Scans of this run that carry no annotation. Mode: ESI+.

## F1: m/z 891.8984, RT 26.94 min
strong (>30%): 341.678 605.747 606.371

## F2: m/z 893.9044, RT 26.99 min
strong (>30%): 606.851
medium (5-30%): 341.397 342.358 605.668 607.661
weak (<5%): 268.298 343.366

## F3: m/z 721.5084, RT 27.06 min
strong (>30%): 183.993 397.303 437.150 581.606 639.138 661.169 702.778 703.612
medium (5-30%): 338.405 364.446 366.345 571.205 576.694 704.697

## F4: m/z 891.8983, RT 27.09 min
strong (>30%): 341.353 605.600
medium (5-30%): 268.301 338.306
weak (<5%): 891.899

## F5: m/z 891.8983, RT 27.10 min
strong (>30%): 341.666 605.626 606.230

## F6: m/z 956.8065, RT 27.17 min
strong (>30%): 956.818
medium (5-30%): 478.346 657.558 658.740 700.610 718.655 773.803 910.810 938.209 938.947
weak (<5%): 496.526 672.757 673.638 674.725

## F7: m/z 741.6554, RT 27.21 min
strong (>30%): 741.661
medium (5-30%): 524.591 541.605 552.577 597.735 603.604 659.433 682.681 683.741 698.781 699.672 705.624 723.196 723.870

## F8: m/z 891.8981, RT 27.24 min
strong (>30%): 341.354 605.601
medium (5-30%): 268.301 338.307
weak (<5%): 891.899

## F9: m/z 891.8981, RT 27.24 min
strong (>30%): 605.563 606.172
medium (5-30%): 268.305

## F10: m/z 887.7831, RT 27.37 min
strong (>30%): 184.074 337.322 827.711
medium (5-30%): 99.998 186.210 314.946 341.354 480.236 506.380 515.862 551.554 601.571 805.181 869.614

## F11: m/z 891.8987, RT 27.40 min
strong (>30%): 341.354 605.600
medium (5-30%): 268.301 338.307
weak (<5%): 891.898

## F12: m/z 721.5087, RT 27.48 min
strong (>30%): 184.097 365.423 382.378 661.721 703.670
medium (5-30%): 366.410 383.429 397.386 464.457 549.672 660.760 663.324 702.709 704.490

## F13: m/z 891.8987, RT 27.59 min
strong (>30%): 341.354 605.600
medium (5-30%): 268.301 338.307
weak (<5%): 891.899

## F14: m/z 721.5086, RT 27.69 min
strong (>30%): 184.106 397.357 661.534 663.502 703.683
medium (5-30%): 338.270 366.384 464.436 578.503 597.684 623.671 664.892 678.691 702.795

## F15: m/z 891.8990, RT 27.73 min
strong (>30%): 341.354 605.600
medium (5-30%): 268.301 338.307
weak (<5%): 891.900

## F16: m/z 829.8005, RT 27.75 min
strong (>30%): 523.854 570.511 571.350
medium (5-30%): 812.745

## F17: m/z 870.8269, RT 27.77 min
strong (>30%): 514.802 559.880 569.674 578.556 600.715 602.746 614.732 632.784 782.914 812.716 853.160 853.951
medium (5-30%): 213.174 643.623

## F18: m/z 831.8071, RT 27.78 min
strong (>30%): 524.477 525.480 571.552 572.555
medium (5-30%): 225.222 272.298 273.300 523.472 570.549
weak (<5%): 95.086 109.102 226.226 254.286

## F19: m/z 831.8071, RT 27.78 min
strong (>30%): 570.701 571.669 572.648
medium (5-30%): 523.528 524.580 525.552 813.872 814.867
weak (<5%): 570.026 575.606 603.615

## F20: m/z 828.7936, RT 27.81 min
strong (>30%): 569.859
medium (5-30%): 523.549 545.554 571.562 572.545 599.576 600.572 828.787
weak (<5%): 546.553 549.571 568.839 573.555 577.596 811.788

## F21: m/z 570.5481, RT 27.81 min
strong (>30%): 225.185 272.302
medium (5-30%): 121.086 123.060 135.074 137.170 149.119 207.190 254.275 299.254 328.360 496.562
weak (<5%): 151.173 163.200

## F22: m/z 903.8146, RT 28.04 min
strong (>30%): 578.619 606.602 886.902 903.807
medium (5-30%): 579.611 580.546 602.621 603.559 604.596 605.490 617.563 647.724 843.780 885.920

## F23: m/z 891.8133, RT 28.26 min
strong (>30%): 341.354 605.600
medium (5-30%): 268.300 338.307

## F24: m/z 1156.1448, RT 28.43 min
strong (>30%): 338.307 605.601 606.604
medium (5-30%): 268.301 339.310 607.607
weak (<5%): 269.304

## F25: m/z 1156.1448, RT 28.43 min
strong (>30%): 605.586 606.318
medium (5-30%): 338.417 1138.161
weak (<5%): 587.761 1139.229

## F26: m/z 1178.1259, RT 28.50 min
strong (>30%): 1178.128
weak (<5%): 130.901 130.911 131.013 131.023 131.124 840.827 1160.119

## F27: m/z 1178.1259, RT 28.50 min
strong (>30%): 841.041 1160.285 1161.275

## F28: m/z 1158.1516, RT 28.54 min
strong (>30%): 605.927 606.910
medium (5-30%): 607.643 1139.117
weak (<5%): 338.333 339.336 1140.189

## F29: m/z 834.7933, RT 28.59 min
strong (>30%): 184.073 523.478 545.453 563.507 570.544 592.532
medium (5-30%): 137.997 268.300 317.049 458.085 506.347 626.260 668.037 813.702

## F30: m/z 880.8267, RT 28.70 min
strong (>30%): 578.628 579.613 580.640 581.627 606.622 607.670
medium (5-30%): 552.571 553.588 577.601 605.641 863.918
weak (<5%): 551.418 635.673

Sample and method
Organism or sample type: Homo sapiens
MS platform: LTQ Orbitrap Velos
Time: 48 h
Material: cells
Strain: HEK293T
Title: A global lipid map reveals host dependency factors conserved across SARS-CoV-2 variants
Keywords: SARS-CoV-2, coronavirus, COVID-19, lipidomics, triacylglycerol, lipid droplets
